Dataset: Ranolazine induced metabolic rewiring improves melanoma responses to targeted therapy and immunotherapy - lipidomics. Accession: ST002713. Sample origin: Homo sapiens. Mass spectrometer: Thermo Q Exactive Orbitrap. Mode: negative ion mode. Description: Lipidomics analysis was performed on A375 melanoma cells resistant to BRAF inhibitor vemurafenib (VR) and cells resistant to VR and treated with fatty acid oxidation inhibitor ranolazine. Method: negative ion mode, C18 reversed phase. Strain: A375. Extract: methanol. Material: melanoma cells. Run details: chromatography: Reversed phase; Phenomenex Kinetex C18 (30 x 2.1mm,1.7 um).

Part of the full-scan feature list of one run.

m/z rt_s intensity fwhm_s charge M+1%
613.397 146 1.9e4 6 - -
183.004 146 1.6e4 64 - -
391.317 146 1.7e4 6 - -
441.250 146 1.3e4 4 - -
281.070 147 2.0e4 2 - -
463.328 147 1.4e5 3 1 27
450.299 147 6.5e4 7 1 29
349.275 147 2.1e4 3 - -
391.306 147 1.5e4 5 - -
163.076 147 1.2e4 3 - -
494.362 148 2.3e4 2 - -
461.312 148 1.5e4 2 - -
472.336 148 1.4e4 2 - -
143.045 148 1.4e4 3 - -
463.306 148 8.0e4 9 - -
433.332 148 4.6e4 10 - -
608.394 148 3.4e4 2 - -
385.296 148 1.8e4 35 - -
152.071 148 1.2e4 4 - -
390.313 149 1.4e5 13 - -
168.989 149 2.4e4 55 - -
219.875 149 4.4e4 40 - -
207.139 149 3.0e4 61 - -
217.878 150 1.5e5 41 - -
216.880 150 6.4e4 35 - -
209.949 150 5.6e4 19 - -
231.943 150 3.1e4 7 - -
225.926 150 2.5e4 21 - -
190.859 150 1.3e5 23 - -
439.307 150 1.2e5 5 - -
655.422 150 7.6e4 6 - -
564.345 150 6.6e4 5 - -
471.333 150 5.8e4 17 - -
433.208 150 3.8e4 3 - -
477.270 150 3.3e4 5 - -
146.024 150 2.8e4 128 - -
511.437 151 5.4e4 10 - -
451.343 151 4.0e4 3 - -
156.990 151 3.3e4 6 - -
609.510 151 1.4e5 4 1 32
506.230 151 1.2e5 3 - -
158.938 151 1.1e5 4 - -
160.973 151 1.0e5 25 - -
157.050 151 1.0e5 4 - -
446.209 151 9.9e4 4 - -
467.374 151 9.6e4 7 - -
355.322 151 7.4e4 17 - -
511.400 151 6.7e4 6 - -
235.979 151 6.2e4 23 - -
481.427 151 5.6e4 14 - -
353.199 151 5.3e4 16 - -
427.198 151 5.1e4 26 - -
395.318 151 5.0e4 5 - -
253.145 151 4.8e4 12 - -
199.060 151 4.4e4 5 - -
251.060 151 4.4e4 11 - -
339.145 151 3.7e4 9 - -
139.075 151 3.5e4 8 - -
195.102 151 3.5e4 5 - -
153.055 151 3.1e4 4 - -
285.243 151 3.0e4 4 - -
231.087 152 1.4e5 26 - -
339.200 152 1.3e5 4 - -
752.511 152 1.3e5 4 - -
597.510 152 1.2e5 3 - -
997.810 152 1.1e5 3 - -
445.209 152 1.0e5 4 - -
297.153 152 1.0e5 4 - -
507.150 152 9.7e4 4 - -
335.221 152 9.4e4 4 - -
227.092 152 8.9e4 10 - -
419.184 152 7.7e4 3 - -
395.353 152 7.5e4 22 - -
439.343 152 7.0e4 13 - -
327.291 152 6.7e4 6 - -
255.087 152 6.5e4 6 - -
372.276 152 6.5e4 7 - -
469.389 152 6.4e4 10 - -
309.174 152 6.1e4 6 - -
215.165 152 6.1e4 19 - -
271.940 152 5.8e4 4 - -
225.149 152 5.4e4 6 - -
501.417 152 5.3e4 11 - -
178.972 152 5.2e4 3 - -
293.178 152 5.2e4 7 - -
367.286 152 4.8e4 5 - -
487.400 152 4.8e4 11 - -
145.050 152 4.8e4 7 - -
233.103 152 4.7e4 4 - -
489.270 152 4.7e4 14 - -
437.364 152 4.6e4 13 - -
303.145 152 4.3e4 8 - -
459.225 152 4.2e4 7 - -
197.118 152 4.2e4 21 - -
345.191 152 4.2e4 11 - -
497.385 152 4.1e4 6 - -
341.109 152 3.8e4 6 - -
303.108 152 3.7e4 20 - -
351.291 152 3.6e4 4 - -
305.160 152 3.5e4 4 - -
211.097 152 3.3e4 5 - -
131.070 152 2.6e4 126 - -
225.025 153 1.0e5 6 - -
333.156 153 6.4e4 47 - -
202.987 153 6.1e4 6 - -
271.155 153 5.4e4 4 - -
257.212 153 5.4e4 15 - -
405.213 153 5.3e4 6 - -
529.448 153 5.0e4 9 - -
413.327 153 4.6e4 13 - -
261.098 153 4.6e4 3 - -
285.271 153 4.5e4 8 - -
301.202 153 4.3e4 13 - -
387.432 153 4.2e4 7 - -
317.977 153 3.7e4 6 - -
186.157 153 3.6e4 63 - -
177.967 153 3.4e4 4 - -
469.353 153 3.4e4 5 - -
389.077 154 1.4e5 5 - -
224.027 154 1.4e5 7 - -
217.039 154 6.7e4 11 - -
451.379 154 6.4e4 11 - -
505.149 154 5.2e4 8 - -
417.178 154 5.1e4 22 - -
269.103 154 5.0e4 5 - -
173.081 154 4.8e4 13 - -
241.056 154 4.5e4 4 - -
441.323 154 4.5e4 7 - -
361.150 154 4.0e4 6 - -
167.070 154 3.8e4 26 - -
169.050 154 3.2e4 9 - -
159.978 154 1.4e5 27 - -
499.365 154 1.2e5 3 - -
275.114 154 5.3e4 5 - -
329.233 154 4.8e4 18 - -
433.244 154 4.8e4 5 - -
425.185 154 4.0e4 6 - -
214.152 154 3.5e4 6 - -
172.105 154 3.4e4 7 - -
313.202 154 3.1e4 8 - -
389.362 155 8.0e4 8 - -
455.375 155 4.9e4 14 - -
355.214 155 4.6e4 6 - -
306.200 155 4.6e4 11 - -
355.139 155 3.8e4 11 - -
517.266 155 3.5e4 3 - -
1268.597 155 1.5e5 3 2 80
365.219 155 6.0e4 14 - -
240.059 155 4.9e4 6 - -
369.264 155 4.1e4 17 - -
171.065 155 4.1e4 8 - -
339.181 155 3.3e4 11 - -
146.024 155 3.2e4 3 - -
615.458 156 9.6e4 2 - -
903.464 156 7.9e4 2 2 61
341.306 156 7.6e4 19 - -
413.219 156 6.9e4 52 - -
433.190 156 4.4e4 3 - -
287.187 156 3.9e4 5 - -
407.265 156 1.5e5 22 - -
313.192 156 1.4e5 4 - -
353.210 156 1.2e5 4 - -
553.484 156 7.0e4 13 - -
425.363 156 6.7e4 16 - -
329.125 156 5.6e4 7 - -
514.197 156 4.6e4 2 - -
493.266 156 4.3e4 3 - -
459.332 156 3.8e4 6 - -
537.453 156 3.5e4 4 - -
432.192 157 1.3e5 4 - -
540.169 157 7.8e4 11 - -
405.223 157 4.4e4 5 - -
447.223 157 4.4e4 7 - -
219.875 157 4.2e4 4 - -
135.044 157 3.8e4 114 - -
371.244 157 3.3e4 9 - -
413.255 157 3.1e4 4 - -
154.086 157 3.0e4 3 - -
509.421 157 9.2e4 12 - -
281.070 157 8.0e4 4 - -
485.349 157 7.5e4 10 - -
187.097 157 7.2e4 38 - -
391.262 157 6.5e4 4 - -
457.196 157 5.8e4 5 - -
487.254 157 5.7e4 16 - -
720.897 157 5.3e4 6 - -
409.332 157 5.2e4 8 - -
293.249 157 5.1e4 7 - -
171.019 157 4.9e4 110 - -
361.187 157 4.7e4 17 - -
504.128 157 4.0e4 9 - -
450.197 157 3.6e4 9 - -
233.155 157 3.1e4 5 - -
454.195 157 1.4e5 12 - -
389.347 157 8.6e4 4 - -
419.276 157 6.5e4 4 - -
433.207 157 4.8e4 8 - -
427.233 157 4.5e4 9 - -
506.227 157 4.2e4 5 - -
339.216 157 4.0e4 5 - -
377.218 157 3.5e4 3 - -
389.206 158 1.1e5 5 - -
389.370 158 1.0e5 5 - -
390.092 158 8.8e4 6 - -
388.486 158 8.8e4 6 - -
479.374 158 8.5e4 8 - -
477.249 158 7.4e4 37 - -
389.083 158 6.9e4 9 - -
397.369 158 6.6e4 8 - -
165.836 158 5.8e4 25 - -
250.145 158 4.9e4 13 - -
340.294 158 4.2e4 7 - -
553.448 158 4.0e4 9 - -
178.972 158 3.1e4 3 - -
503.127 158 1.2e5 5 - -
144.865 158 8.7e4 19 - -
539.432 158 6.1e4 8 - -
129.091 158 6.0e4 163 - -
355.265 158 5.3e4 3 - -
369.156 158 4.5e4 6 - -
299.223 158 4.4e4 5 - -
162.019 158 4.3e4 9 - -
497.385 158 4.1e4 5 - -
341.109 158 3.4e4 4 - -
389.250 159 1.3e5 6 - -
453.358 159 7.8e4 7 - -
479.411 159 5.0e4 3 - -
349.236 159 4.5e4 3 - -
383.244 159 4.2e4 6 - -
205.634 159 4.2e4 3 - -
345.228 159 3.9e4 7 - -
158.978 159 3.8e4 10 - -
399.097 159 1.0e5 4 - -
523.473 159 7.3e4 15 - -
366.227 159 6.2e4 5 - -
389.072 159 5.8e4 4 - -
511.401 159 3.6e4 3 - -
283.273 159 3.1e4 3 - -
491.359 160 1.3e5 4 - -
158.126 160 5.3e4 108 - -
477.270 160 4.8e4 10 - -
385.223 160 4.0e4 11 - -
494.224 160 3.9e4 9 - -
369.338 160 3.5e4 2 - -
229.181 160 3.4e4 3 - -
169.122 160 2.9e4 7 - -
183.138 160 4.6e4 3 - -
186.157 160 3.5e4 5 - -
161.913 160 3.5e4 4 - -
367.322 161 5.8e4 14 - -
495.405 161 4.0e4 6 - -
453.395 161 1.5e5 11 1 32
242.176 161 1.1e5 3 - -
381.229 161 8.0e4 6 - -
415.321 161 7.1e4 6 - -
209.949 161 7.0e4 8 - -
421.369 161 6.4e4 12 - -
198.904 161 6.0e4 9 - -
497.422 161 4.5e4 13 - -
148.076 161 3.7e4 3 - -
467.286 162 1.3e5 17 - -
190.859 162 1.2e5 11 - -
244.897 162 1.1e5 6 - -
192.856 162 9.0e4 13 - -
481.247 162 8.8e4 5 - -
375.293 162 6.3e4 3 - -
168.002 162 5.7e4 106 - -
511.436 162 3.9e4 15 - -
218.876 162 3.5e4 5 - -
512.235 162 3.2e4 6 - -
216.880 162 6.5e4 8 - -
504.129 162 5.2e4 5 - -
219.875 162 5.0e4 3 - -
299.223 162 4.1e4 9 - -
371.243 162 3.9e4 7 - -
139.075 162 3.7e4 7 - -
627.354 163 1.3e5 3 - -
443.228 163 7.0e4 3 - -
314.078 163 6.0e4 6 - -
136.076 163 4.3e4 5 - -
297.047 164 1.5e5 6 - -
357.280 164 1.4e5 4 - -
243.087 164 6.5e4 30 - -
525.249 164 6.3e4 34 - -
529.448 164 6.0e4 12 - -
226.145 164 5.4e4 5 - -
537.453 164 4.2e4 11 - -
293.178 164 4.0e4 14 - -
529.301 164 3.7e4 7 - -
473.239 164 1.1e5 8 - -
417.084 164 1.1e5 6 - -
771.521 164 1.1e5 3 - -
535.181 164 8.9e4 3 - -
443.243 164 8.4e4 7 - -
418.288 164 8.4e4 5 - -
437.400 164 8.2e4 9 - -
139.006 164 7.4e4 13 - -
391.198 164 7.2e4 6 - -
417.566 164 6.8e4 3 - -
285.098 164 5.8e4 33 - -
441.322 164 5.7e4 9 - -
213.113 164 5.6e4 27 - -
325.239 164 5.6e4 18 - -
160.978 164 5.2e4 20 - -
694.569 164 5.0e4 3 - -
171.065 164 4.9e4 5 - -
229.072 164 4.7e4 5 - -
145.049 164 4.5e4 9 - -
479.411 164 4.4e4 7 - -
325.202 164 3.5e4 11 - -
233.154 164 3.3e4 6 - -
142.019 164 2.8e4 4 - -
808.574 165 8.8e4 3 - -
534.261 165 6.9e4 3 - -
377.306 165 6.7e4 3 - -
187.060 165 6.7e4 29 - -
533.180 165 5.9e4 4 - -
259.082 165 5.7e4 30 - -
532.183 165 5.1e4 4 - -
474.285 165 4.9e4 7 - -
218.006 165 4.7e4 3 - -
435.223 165 4.6e4 8 - -
202.987 165 4.6e4 4 - -
311.150 165 4.5e4 27 - -
441.286 165 4.3e4 17 - -
225.149 165 4.1e4 10 - -
503.286 165 3.7e4 8 - -
839.487 165 1.1e5 4 - -
301.129 165 7.8e4 25 - -
400.307 165 7.0e4 10 - -
417.556 165 6.8e4 9 - -
515.431 165 6.3e4 14 - -
493.427 165 6.1e4 16 - -
173.117 165 5.9e4 45 - -
271.155 165 4.9e4 24 - -
255.160 165 4.5e4 5 - -
515.286 165 4.4e4 9 - -
395.244 165 3.8e4 6 - -
470.261 166 1.5e5 19 - -
471.262 166 9.9e4 14 - -
1010.585 166 7.6e4 4 - -
421.300 166 5.8e4 6 - -
529.182 166 5.7e4 6 - -
315.109 166 4.0e4 5 - -
275.114 166 3.6e4 5 - -
266.151 166 3.4e4 3 - -
482.228 166 1.1e5 12 - -
425.401 166 5.7e4 15 - -
665.440 166 5.6e4 2 - -
195.102 166 3.8e4 11 - -
484.225 167 1.2e5 12 - -
333.280 167 1.1e5 4 - -
551.468 167 7.1e4 27 - -
384.320 167 6.5e4 7 - -
163.839 167 6.3e4 22 - -
356.090 167 6.0e4 17 - -
443.192 167 4.1e4 10 - -
245.895 167 1.3e5 10 - -
447.384 167 1.2e5 2 - -
765.913 167 6.8e4 5 - -
791.487 167 5.9e4 6 - -
345.192 167 4.4e4 2 - -
517.265 167 4.3e4 9 - -
345.228 167 3.6e4 6 - -
661.408 168 5.0e4 3 - -
143.045 168 4.5e4 5 - -
209.949 168 3.3e4 3 - -
430.109 168 3.2e4 5 - -
441.251 168 6.4e4 17 - -
159.065 168 6.1e4 31 - -
297.153 168 5.3e4 7 - -
489.270 168 4.8e4 3 - -
257.212 168 3.9e4 5 - -
383.207 168 3.1e4 6 - -
201.925 169 1.4e5 4 - -
965.517 169 7.5e4 7 - -
460.225 169 6.8e4 5 - -
607.422 169 5.6e4 2 - -
561.487 169 4.7e4 3 - -
489.235 169 4.4e4 7 - -
369.264 169 4.4e4 8 - -
495.406 169 4.3e4 10 - -
443.264 169 4.0e4 17 - -
183.113 169 3.9e4 3 - -
183.138 169 3.8e4 8 - -
341.223 169 1.3e5 4 - -
381.242 169 1.1e5 3 - -
495.263 169 6.0e4 3 - -
397.224 169 5.7e4 13 - -
211.108 169 5.4e4 3 - -
455.229 169 4.9e4 15 - -
461.276 169 4.8e4 7 - -
299.114 169 4.8e4 30 - -
615.361 169 4.7e4 3 - -
173.081 169 4.6e4 16 - -
808.574 169 4.6e4 3 - -
367.246 169 4.4e4 4 - -
467.411 169 4.3e4 10 - -
487.292 169 3.9e4 5 - -
447.272 170 1.0e5 3 - -
